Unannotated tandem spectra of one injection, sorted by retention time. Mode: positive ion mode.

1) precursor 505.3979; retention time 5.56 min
ProductMz;Rel. Int.
505.3944;10000
59.0630;8442
470.3801;746
195.0397;481

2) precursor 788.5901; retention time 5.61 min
ProductMz;Rel. Int.
603.5237;10000
730.5349;9995
602.5179;2043
184.0734;1582
601.5164;1398
788.5975;963
599.5015;415

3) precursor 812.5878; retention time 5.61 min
ProductMz;Rel. Int.
627.5219;10000
626.5142;1647
625.5235;1393
754.5439;1220
795.4412;556
339.2912;519
340.2894;500

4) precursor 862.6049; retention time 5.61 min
ProductMz;Rel. Int.
804.5509;10000
184.0739;1400
677.5413;1390
862.6024;1074

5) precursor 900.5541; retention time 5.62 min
ProductMz;Rel. Int.
900.5485;10000
717.4502;1371
717.4937;1175
842.5543;1061
601.5146;837
603.5444;718
841.4876;424
840.4438;424
753.4152;401
841.4599;273

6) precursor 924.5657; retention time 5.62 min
ProductMz;Rel. Int.
730.5337;10000
924.5676;2886
184.0727;1187
880.4319;442

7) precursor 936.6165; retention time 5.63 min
ProductMz;Rel. Int.
878.5608;10000
936.6090;5186
892.4625;3330
184.0753;1120
742.5431;829
548.5110;814
876.4591;729
876.5229;643
786.5263;487
547.5316;440

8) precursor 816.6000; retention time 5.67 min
ProductMz;Rel. Int.
758.5499;10000
487.3193;1443
229.0872;1033
799.5230;645
184.0733;586
325.2157;498
431.2570;469
593.3644;451
757.5488;446
673.5103;423

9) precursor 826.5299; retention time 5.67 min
ProductMz;Rel. Int.
826.5300;10000
767.4598;2620
643.4689;2389
768.5466;1135
781.5327;591
184.0725;530
739.4321;323
783.0306;222
590.5209;193
804.5438;150

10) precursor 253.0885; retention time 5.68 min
ProductMz;Rel. Int.
195.0362;10000
116.9679;6558
59.0629;3857
253.0887;1125
134.9790;667

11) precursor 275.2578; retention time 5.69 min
ProductMz;Rel. Int.
154.9774;10000
256.9575;5327
113.9496;5322
215.0340;4873
131.9573;4773
257.2421;3555
217.0223;3264
192.0091;3071
152.9205;1370
257.2568;1333

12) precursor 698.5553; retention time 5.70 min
ProductMz;Rel. Int.
680.5391;10000
698.5557;5869
262.2529;3110
518.5000;2693
500.4749;1287
518.4792;880
264.2701;862
488.4879;624
280.2676;547
250.2578;517

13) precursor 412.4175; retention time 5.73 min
ProductMz;Rel. Int.
412.4163;10000
212.2361;2021
324.3228;1538
227.2002;1198
218.0226;1179
395.3925;1146
217.0182;1019
230.2467;877
395.3629;415
123.1154;275

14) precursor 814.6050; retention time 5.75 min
ProductMz;Rel. Int.
756.5514;10000
814.5966;2389
184.0733;1459

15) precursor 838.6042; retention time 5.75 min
ProductMz;Rel. Int.
780.5497;10000
697.5035;9321
653.5417;1405
696.5028;1116
184.0728;1079
695.5000;580

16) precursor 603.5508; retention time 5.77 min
ProductMz;Rel. Int.
545.5021;10000
586.4959;5063
472.4120;4343
603.5471;2224
59.0632;1033
585.4527;1000
438.9795;577

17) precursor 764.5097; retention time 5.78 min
ProductMz;Rel. Int.
623.4918;10000
706.5380;6881
184.0731;5144
622.4936;1395
621.4897;1225
733.5454;466

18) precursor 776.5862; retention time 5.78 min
ProductMz;Rel. Int.
718.5345;10000
776.5769;5288
184.0739;2118
591.5273;1542

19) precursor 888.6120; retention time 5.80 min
ProductMz;Rel. Int.
611.5381;10000
830.5657;8398
871.5650;3408
888.6109;2302
184.0735;723

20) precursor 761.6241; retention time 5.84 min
ProductMz;Rel. Int.
703.5728;10000
184.0737;2983
761.6249;1315

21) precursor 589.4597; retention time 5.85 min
ProductMz;Rel. Int.
589.4604;10000
59.0630;2059

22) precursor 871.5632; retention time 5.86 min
ProductMz;Rel. Int.
611.5422;10000
542.4901;1517
729.5143;871
811.5006;804
725.5610;724
774.5436;673
703.5967;535
184.0715;437
728.5331;435

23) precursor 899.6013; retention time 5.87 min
ProductMz;Rel. Int.
705.5764;10000
704.5769;3528
899.6049;2837
184.0739;1901
703.5648;648
839.4706;601
185.0768;405

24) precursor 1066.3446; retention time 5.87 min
ProductMz;Rel. Int.
703.5662;10000
704.5770;5547
725.5614;3625
1066.3479;2920
726.5677;2659
666.4809;2158
706.5238;2089
184.0750;1655
707.5382;1600
706.5498;1245

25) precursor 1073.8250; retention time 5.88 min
ProductMz;Rel. Int.
1073.8146;10000
728.5270;2480
729.5420;1827
703.5629;1288
703.5984;1288
707.5225;1057
722.5514;712
729.5124;635
725.5876;594
706.5322;586

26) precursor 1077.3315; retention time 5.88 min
ProductMz;Rel. Int.
706.5321;10000
707.5396;8140
708.5435;2085
184.0739;1154

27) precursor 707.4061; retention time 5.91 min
ProductMz;Rel. Int.
184.0739;10000
185.0769;2104
125.0007;494

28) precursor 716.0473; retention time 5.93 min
ProductMz;Rel. Int.
707.5389;10000
706.5349;8032
574.4884;5200
708.5416;4082
184.0739;3896
185.0766;439

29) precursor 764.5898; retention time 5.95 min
ProductMz;Rel. Int.
706.5356;10000
579.5245;5967
623.5023;5215
184.0730;2052
578.5203;1399
577.5174;1003

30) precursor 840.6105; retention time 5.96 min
ProductMz;Rel. Int.
699.5234;10000
655.5516;5436
698.5220;1516
654.5457;1365
782.5668;1204
653.5419;1127
697.5200;634
184.0731;428

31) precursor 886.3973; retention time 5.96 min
ProductMz;Rel. Int.
869.3682;10000
751.2914;1698
791.3239;1129
633.2141;925
871.3000;895
886.3956;777
673.2447;756
395.2365;667
871.5292;655
459.2074;463

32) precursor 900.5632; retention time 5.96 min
ProductMz;Rel. Int.
706.5334;10000
900.5621;2428
869.3660;1791
184.0730;1031
751.2886;844
673.2439;803
791.3221;727
633.2174;671
555.1680;450

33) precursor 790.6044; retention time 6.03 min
ProductMz;Rel. Int.
732.5501;10000
605.5392;6870
604.5371;1851
184.0734;1658
603.5334;1208
369.3516;612

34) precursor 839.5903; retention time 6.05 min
ProductMz;Rel. Int.
654.5478;10000
653.5433;1539
698.5222;778
652.5355;701

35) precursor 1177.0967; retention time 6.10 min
ProductMz;Rel. Int.
369.3515;10000
404.3882;9023
790.7405;3914

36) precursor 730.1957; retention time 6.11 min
ProductMz;Rel. Int.
184.0728;10000
124.9999;460

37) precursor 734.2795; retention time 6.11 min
ProductMz;Rel. Int.
184.0734;10000
185.0765;2018
124.9997;506

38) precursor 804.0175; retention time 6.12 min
ProductMz;Rel. Int.
604.5403;10000
184.0729;3584
641.6309;3135
603.5277;3042
786.5590;2450
732.5586;2365
745.5385;2329
804.0084;2064
745.5662;1591
604.4826;1432

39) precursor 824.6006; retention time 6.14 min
ProductMz;Rel. Int.
824.6025;10000
184.0729;1154
766.5668;1053
639.5308;967
551.4994;725
764.5725;344
239.9774;265
626.5945;243
766.5903;237
806.5721;220

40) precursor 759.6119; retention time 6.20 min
ProductMz;Rel. Int.
184.0737;10000
185.0766;4122
757.1329;1480
125.0005;753

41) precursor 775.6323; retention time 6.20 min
ProductMz;Rel. Int.
717.5876;10000
184.0737;3699
758.5679;2620
775.6241;1663
759.5763;773
387.2817;646
386.2744;546
634.5097;523
388.2762;465

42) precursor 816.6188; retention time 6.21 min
ProductMz;Rel. Int.
758.5646;10000
184.0737;1442
816.6167;1399

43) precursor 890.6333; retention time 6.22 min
ProductMz;Rel. Int.
832.5800;10000
890.6273;2328
184.0729;1025
705.5767;710

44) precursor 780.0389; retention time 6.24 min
ProductMz;Rel. Int.
759.5684;10000
758.5648;7739
184.0731;5923
721.5551;3398
760.5735;2703
185.0759;597
597.4847;497

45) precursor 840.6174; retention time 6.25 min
ProductMz;Rel. Int.
782.5680;10000
840.6173;2042
184.0733;1301
655.5579;927

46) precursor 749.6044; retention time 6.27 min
ProductMz;Rel. Int.
564.5407;10000
184.0730;9681
691.5503;3552
388.2924;3456
387.2874;3288
608.5086;3006
185.0771;1890
362.2446;1463
363.2462;1329
563.5427;947

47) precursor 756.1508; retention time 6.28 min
ProductMz;Rel. Int.
561.5278;10000
184.0738;7590
753.5824;3375
731.5920;3069
572.4696;2828
732.5645;1792
734.5690;1538
696.4739;1497
550.4918;887
694.5087;748

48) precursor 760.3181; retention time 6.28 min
ProductMz;Rel. Int.
184.0737;10000
185.0761;1889

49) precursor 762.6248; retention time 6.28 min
ProductMz;Rel. Int.
184.0733;10000
577.5174;7952
185.0766;1071
186.0779;907

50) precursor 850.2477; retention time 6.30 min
ProductMz;Rel. Int.
850.2479;10000
355.0681;4666
371.0955;3577
445.1193;2350
815.2264;1237
576.4996;1136
575.4929;1100
341.0174;1055
815.1987;946
429.0784;890

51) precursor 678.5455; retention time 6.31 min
ProductMz;Rel. Int.
481.4616;10000
285.2426;8042
499.4713;6509
678.5444;5708
313.2677;752
257.2125;588
661.5210;447

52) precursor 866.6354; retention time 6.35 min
ProductMz;Rel. Int.
808.5823;10000
866.6347;2051
184.0741;1104

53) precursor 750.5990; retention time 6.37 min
ProductMz;Rel. Int.
692.5544;10000
609.5164;9474
362.2772;6610
184.0737;4963
363.2781;4649
361.2726;4594
389.2630;4207
388.2603;3346
390.2663;2546
185.0759;1065

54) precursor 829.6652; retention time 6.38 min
ProductMz;Rel. Int.
829.6729;10000
769.4413;2656
184.0729;2329
630.5528;1070
769.5476;889
771.5735;870
601.4894;768
726.4209;608
710.5034;535
575.5018;301

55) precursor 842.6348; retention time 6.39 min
ProductMz;Rel. Int.
784.5814;10000
842.6326;1622
184.0734;1255

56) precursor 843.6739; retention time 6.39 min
ProductMz;Rel. Int.
785.5853;10000
184.0732;1154
784.5772;984

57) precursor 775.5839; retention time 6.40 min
ProductMz;Rel. Int.
388.2918;10000
387.2892;7351
634.5231;5009
717.5599;2986
389.2626;2917
590.5560;2088
184.0734;912
576.5021;825
757.5376;638
511.2988;536

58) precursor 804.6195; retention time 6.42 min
ProductMz;Rel. Int.
746.5670;10000
804.6144;2488
184.0732;1539

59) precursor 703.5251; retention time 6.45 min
ProductMz;Rel. Int.
541.5352;10000
523.5263;7583
577.5194;2168
540.5320;2009
522.5204;1603
284.2943;589
184.0724;521
505.5183;468

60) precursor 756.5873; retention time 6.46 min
ProductMz;Rel. Int.
738.5854;10000
697.4720;6953
573.4833;3763
576.5352;3654
562.5380;3609
184.0738;3298
558.5215;3006
262.2513;1875
551.5027;1764
601.5141;1042

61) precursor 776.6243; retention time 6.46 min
ProductMz;Rel. Int.
718.5724;10000
184.0735;1628
776.6151;1562
591.5323;1202
635.5356;435

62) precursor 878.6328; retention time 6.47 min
ProductMz;Rel. Int.
820.5810;10000
878.6239;3020
693.5818;1547
184.0743;1016

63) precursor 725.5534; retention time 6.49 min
ProductMz;Rel. Int.
339.2898;10000
340.2946;8594
584.5106;7504
387.2473;4602
386.2483;4012
338.2765;2438
337.2734;2104
707.5222;1165
388.2606;1008
336.2627;1004

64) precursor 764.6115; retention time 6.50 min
ProductMz;Rel. Int.
764.6123;10000
623.5020;2594
184.0742;2195
721.4733;713
601.5189;493
579.5303;400
164.0077;250
756.5415;235
530.5178;183
705.4861;167

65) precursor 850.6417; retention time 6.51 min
ProductMz;Rel. Int.
792.5872;10000
850.6356;1698
184.0736;1200

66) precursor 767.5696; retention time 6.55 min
ProductMz;Rel. Int.
626.5207;10000
625.5180;1063
339.2897;606
340.2922;508

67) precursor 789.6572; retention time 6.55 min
ProductMz;Rel. Int.
604.5356;10000
731.6034;7642
184.0729;1702
603.5349;1163

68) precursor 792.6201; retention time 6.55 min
ProductMz;Rel. Int.
734.5658;10000
607.5547;5459
651.5318;4082
184.0735;2155
606.5511;1278
605.5477;858

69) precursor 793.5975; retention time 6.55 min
ProductMz;Rel. Int.
735.5710;10000
652.5373;4512
184.0737;2440
608.5580;1979
734.5660;1214
606.5527;790
607.5544;712
651.5321;437

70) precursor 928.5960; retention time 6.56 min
ProductMz;Rel. Int.
734.5659;10000
928.5966;2196
184.0732;1104

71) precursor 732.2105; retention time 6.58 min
ProductMz;Rel. Int.
184.0741;10000

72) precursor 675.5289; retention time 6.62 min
ProductMz;Rel. Int.
311.2588;10000
312.2624;9627
534.4935;6438
285.2430;4583
364.2618;4043
365.2652;3803
286.2459;3324
391.2804;1984
390.2739;1842
533.4936;1019

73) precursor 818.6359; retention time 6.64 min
ProductMz;Rel. Int.
760.5815;10000
184.0743;1580

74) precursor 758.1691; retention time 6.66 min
ProductMz;Rel. Int.
184.0730;10000

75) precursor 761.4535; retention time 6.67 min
ProductMz;Rel. Int.
184.0738;10000
185.0765;2658
125.0005;833
759.1423;760
86.0985;400

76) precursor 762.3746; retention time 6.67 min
ProductMz;Rel. Int.
184.0737;10000
185.0766;2343
125.0003;527
186.0781;472

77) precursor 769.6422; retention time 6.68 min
ProductMz;Rel. Int.
760.5829;10000
761.5860;7671
184.0740;2739

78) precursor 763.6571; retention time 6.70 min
ProductMz;Rel. Int.
184.0738;10000
185.0765;4240
186.0780;3167
761.1420;555
187.0804;424

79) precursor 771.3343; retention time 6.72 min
ProductMz;Rel. Int.
762.5884;10000
184.0731;7847
761.5856;7417
763.5928;6885
760.5835;5894
764.5984;2184
185.0766;1098
753.6101;704
723.4922;530
752.5961;483

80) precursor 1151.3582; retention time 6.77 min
ProductMz;Rel. Int.
786.5982;10000
760.5813;9653
184.0731;3298
1151.3562;2666
782.5610;2561
755.5968;2495
761.5847;2438
787.6030;2161
762.5934;1858
750.5279;1487

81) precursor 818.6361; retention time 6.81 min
ProductMz;Rel. Int.
760.5840;10000
818.6248;2681
184.0736;1405
677.5488;490

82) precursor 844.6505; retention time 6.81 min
ProductMz;Rel. Int.
786.5975;10000
844.6488;1521
184.0737;1163

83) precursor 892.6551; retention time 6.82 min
ProductMz;Rel. Int.
834.5983;10000
707.5950;6734
589.5381;2427
184.0735;1361
588.5314;1039
856.5915;1034
808.5758;856
589.5685;796
874.6030;725
587.5308;594

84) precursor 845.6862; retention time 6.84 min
ProductMz;Rel. Int.
787.6016;10000
184.0739;1138
786.5965;858

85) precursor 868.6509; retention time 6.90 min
ProductMz;Rel. Int.
810.5966;10000
683.5923;3369
184.0730;1193

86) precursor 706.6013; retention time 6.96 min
ProductMz;Rel. Int.
509.4903;10000
527.5011;6519
285.2412;4304
313.2719;3025

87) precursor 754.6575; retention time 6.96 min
ProductMz;Rel. Int.
736.6049;10000
574.5532;5347
262.2533;3245
556.5430;1584
592.5635;693

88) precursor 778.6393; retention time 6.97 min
ProductMz;Rel. Int.
637.5515;10000
720.5878;6569
184.0729;2193
186.0771;497
185.0767;487
388.2907;478

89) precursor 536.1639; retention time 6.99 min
ProductMz;Rel. Int.
536.1711;10000
281.0501;9438
519.1357;4165
503.1031;3970
415.0376;2468
326.9661;1888
415.0210;1744
341.0185;1736
299.0583;1562
221.0838;1180

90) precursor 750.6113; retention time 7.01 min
ProductMz;Rel. Int.
750.6113;10000
609.5217;1700
359.2544;1636
184.0730;1155
387.2864;1130
392.2898;1069
607.5487;797
186.0778;659
361.2713;653
185.0761;652

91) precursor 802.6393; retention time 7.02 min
ProductMz;Rel. Int.
744.5875;10000
184.0725;1833
413.3036;1804
661.5555;1015
603.5324;759
390.2744;720

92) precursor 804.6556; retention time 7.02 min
ProductMz;Rel. Int.
746.6014;10000
184.0734;1439
804.6535;1283

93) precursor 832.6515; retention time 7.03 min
ProductMz;Rel. Int.
774.5965;10000
832.6440;2815
184.0731;1365

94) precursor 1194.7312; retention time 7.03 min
ProductMz;Rel. Int.
1183.3815;10000
1120.3561;3535
1183.7153;3276
1120.6918;1360
1189.0609;950
1173.2657;908
1177.7061;875
1087.3345;767
937.1064;697
1123.7288;637

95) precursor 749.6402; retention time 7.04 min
ProductMz;Rel. Int.
552.5051;10000
313.2742;6259
314.2776;5120
184.0737;2397
570.5162;2265
551.5021;2111
185.0763;953
186.0780;653
732.5967;630
569.5152;474

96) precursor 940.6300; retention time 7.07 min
ProductMz;Rel. Int.
746.6031;10000
940.6278;2321
184.0736;1000

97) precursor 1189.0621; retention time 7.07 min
ProductMz;Rel. Int.
1183.3823;10000
1183.7170;4294
1120.3571;3103
1120.6862;1278
1177.7075;1205
993.6530;894
1173.2693;844
1189.0608;839
937.1057;828
1178.0424;820

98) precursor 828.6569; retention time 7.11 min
ProductMz;Rel. Int.
770.6028;10000
828.6558;2169
184.0735;1345
810.6782;428

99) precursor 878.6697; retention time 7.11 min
ProductMz;Rel. Int.
820.6158;10000
878.6591;2198
184.0739;1152

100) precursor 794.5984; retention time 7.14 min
ProductMz;Rel. Int.
794.6007;10000
653.5450;1816
184.0735;1418
735.5291;381

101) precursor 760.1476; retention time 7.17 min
ProductMz;Rel. Int.
184.0735;10000

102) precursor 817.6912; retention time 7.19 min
ProductMz;Rel. Int.
759.6317;10000
184.0724;2712
632.5646;2001
638.6021;1208
800.6653;1122
620.5946;678
782.6385;457

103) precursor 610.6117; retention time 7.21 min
ProductMz;Rel. Int.
592.5638;10000
575.4919;5759
264.2706;4941
59.0631;3349
574.5532;3131
338.2794;2403
313.2626;1895
312.2598;1763
252.2668;1502
593.4902;1381

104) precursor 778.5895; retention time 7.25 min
ProductMz;Rel. Int.
389.3044;10000
637.5530;8800
390.2766;3733
386.2755;1444
387.2798;867
393.2974;788
512.3121;769
385.2728;752
392.2912;432

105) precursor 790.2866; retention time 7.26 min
ProductMz;Rel. Int.
184.0734;10000
185.0762;1799
124.9998;450

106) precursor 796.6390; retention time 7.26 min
ProductMz;Rel. Int.
655.5605;10000
788.6094;5447
184.0729;3309
778.6506;774
789.6200;464

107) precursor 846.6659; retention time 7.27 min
ProductMz;Rel. Int.
788.6124;10000
846.6639;1383
184.0733;1255

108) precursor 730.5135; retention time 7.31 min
ProductMz;Rel. Int.
340.2932;10000
339.2893;6844
589.5466;6590
341.2959;5973
391.2800;5051
390.2766;3305
392.2828;3042
588.5402;1275
463.2988;733
712.5502;729

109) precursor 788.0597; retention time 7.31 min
ProductMz;Rel. Int.
184.0735;10000
185.0769;539
729.5582;496

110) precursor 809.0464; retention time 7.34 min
ProductMz;Rel. Int.
628.5974;10000
646.6098;9654
264.2668;1214
788.6145;928
625.5640;898
790.6457;850
265.2719;683
282.2778;573
749.5610;545
627.5894;534

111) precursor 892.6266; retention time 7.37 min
ProductMz;Rel. Int.
892.6258;10000
794.6860;2598
589.5508;1971
707.5975;853
808.5828;583
812.6917;571
874.6129;550
632.6331;522
856.6049;347
264.2684;292

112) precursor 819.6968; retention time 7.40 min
ProductMz;Rel. Int.
634.5834;10000
761.6483;6914
184.0732;2161
761.5874;1675
633.5847;1273
784.6427;1121
605.5493;771
802.6462;737
678.5576;729
657.6293;579

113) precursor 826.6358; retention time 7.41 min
ProductMz;Rel. Int.
808.6537;10000
646.6000;2456
628.5916;2196
627.5850;835
645.5975;833
264.2699;717
807.6493;707
664.6140;589
626.5821;583
265.2720;498

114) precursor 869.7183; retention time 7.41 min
ProductMz;Rel. Int.
811.6686;10000
684.6047;1851
184.0722;1675
869.7131;1147

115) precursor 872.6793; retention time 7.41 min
ProductMz;Rel. Int.
814.6284;10000
872.6772;1948
184.0728;1038

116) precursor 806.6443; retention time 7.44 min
ProductMz;Rel. Int.
806.6509;10000
748.6190;1691
626.5832;1215
184.0748;1038
264.2694;385
628.6021;266
665.5797;221
644.6096;192
262.2549;164
607.5532;148

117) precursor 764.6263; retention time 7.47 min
ProductMz;Rel. Int.
764.6343;10000
264.2677;1077
605.5447;818
584.5766;782
721.5170;313
602.5868;300
586.5903;194
282.2815;148
572.5699;137
184.0729;117

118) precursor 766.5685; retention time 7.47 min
ProductMz;Rel. Int.
766.5676;10000
389.3036;1434
361.2722;1360
406.3122;1255
586.5653;632
378.2756;541
625.5626;463
264.2673;362
625.5386;317
375.2993;236

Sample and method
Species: Mus musculus
Sample: health: diabetic; material: Sciatic Nerve; method: positive ion mode; genotype: db/db diabetic
Data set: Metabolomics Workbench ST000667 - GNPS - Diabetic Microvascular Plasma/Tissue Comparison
